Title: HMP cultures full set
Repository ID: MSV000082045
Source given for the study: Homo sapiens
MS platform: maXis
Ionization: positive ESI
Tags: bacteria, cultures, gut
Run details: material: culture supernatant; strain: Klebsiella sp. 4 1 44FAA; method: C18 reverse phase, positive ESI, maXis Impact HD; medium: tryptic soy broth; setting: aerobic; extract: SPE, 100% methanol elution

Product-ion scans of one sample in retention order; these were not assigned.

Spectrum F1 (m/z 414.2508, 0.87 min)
<pre>
143.0730:42
144.0813:999
145.0843:101
161.1074:251
162.1109:35
195.1129:80
254.1504:150
</pre>

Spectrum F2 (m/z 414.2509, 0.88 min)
<pre>
143.0740:37
144.0814:999
145.0861:112
161.1082:281
195.1124:100
254.1512:156
</pre>

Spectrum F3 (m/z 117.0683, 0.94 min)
<pre>
89.0393:44
90.0506:63
91.0523:86
115.0548:347
117.0672:999
</pre>

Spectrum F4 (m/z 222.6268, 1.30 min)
<pre>
84.0462:161
85.0483:165
86.0422:87
86.0961:274
87.0594:191
96.0856:156
102.0587:104
115.0878:213
120.0837:126
130.0511:999
131.0517:100
136.0930:169
141.9597:143
146.0319:122
149.0219:191
160.0966:122
173.1229:348
174.1368:87
177.1093:109
178.0629:87
182.9806:91
183.0710:109
201.0869:130
201.1073:130
201.1336:165
203.1115:87
217.0801:104
221.0896:87
</pre>

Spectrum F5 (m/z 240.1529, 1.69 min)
<pre>
81.0422:128
82.0532:114
83.0574:123
86.0956:999
87.1019:693
95.0585:196
104.0527:100
110.0737:520
122.0696:123
127.0073:105
138.0927:110
140.0092:141
163.0649:110
166.0612:607
167.0594:110
171.1016:119
173.0975:110
178.1215:141
191.8518:96
194.1657:91
195.1114:110
199.1795:110
211.1410:91
224.1635:137
234.1281:315
235.1276:173
236.1187:119
240.1525:164
</pre>

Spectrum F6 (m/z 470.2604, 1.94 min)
<pre>
86.0964:35
123.0934:40
130.0531:43
147.0782:180
153.1390:126
181.1338:460
182.1379:53
209.1298:93
244.1295:999
245.1324:105
441.1769:33
452.2526:75
</pre>

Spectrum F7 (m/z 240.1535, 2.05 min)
<pre>
83.0613:44
86.0969:999
87.1004:53
110.0708:669
111.0708:39
116.0719:144
138.0652:42
166.0617:530
167.0659:31
178.1355:62
223.1567:166
234.1240:223
235.1248:120
240.1519:33
</pre>

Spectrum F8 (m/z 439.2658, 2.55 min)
<pre>
86.0912:398
98.0547:85
116.0639:249
126.0470:69
183.1389:611
184.1421:60
211.1325:999
212.1360:96
215.1255:30
229.1415:465
230.1443:63
324.2093:494
325.2128:64
326.1889:658
327.1912:84
439.2655:685
</pre>

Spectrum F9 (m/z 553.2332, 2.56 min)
<pre>
86.0809:41
155.0898:54
200.1032:128
228.0934:68
229.1133:277
230.1161:39
325.1281:51
326.1481:999
327.1508:185
</pre>

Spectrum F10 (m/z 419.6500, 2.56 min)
<pre>
86.0816:52
120.0589:97
127.0638:106
133.0360:62
155.0537:261
156.0557:31
183.1167:154
213.0488:143
217.0942:228
218.0985:33
230.0720:999
231.0750:99
240.1266:44
245.0838:128
252.0898:104
337.1620:380
338.1655:62
365.1525:269
366.1568:59
399.1293:144
400.1338:31
</pre>

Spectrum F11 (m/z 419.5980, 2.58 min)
<pre>
86.0706:52
120.0441:94
127.0476:126
133.0199:86
155.0342:283
156.0351:31
183.0943:149
213.0216:136
217.0677:232
230.0429:999
231.0456:121
240.0990:56
245.0532:134
252.0570:106
337.1198:441
338.1210:63
365.1066:283
366.1102:46
399.0804:135
400.0814:37
</pre>

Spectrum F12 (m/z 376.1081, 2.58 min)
<pre>
86.0706:43
120.0444:313
183.0930:45
217.0678:200
229.0849:999
230.0876:98
245.0532:182
263.0584:45
376.1071:306
</pre>
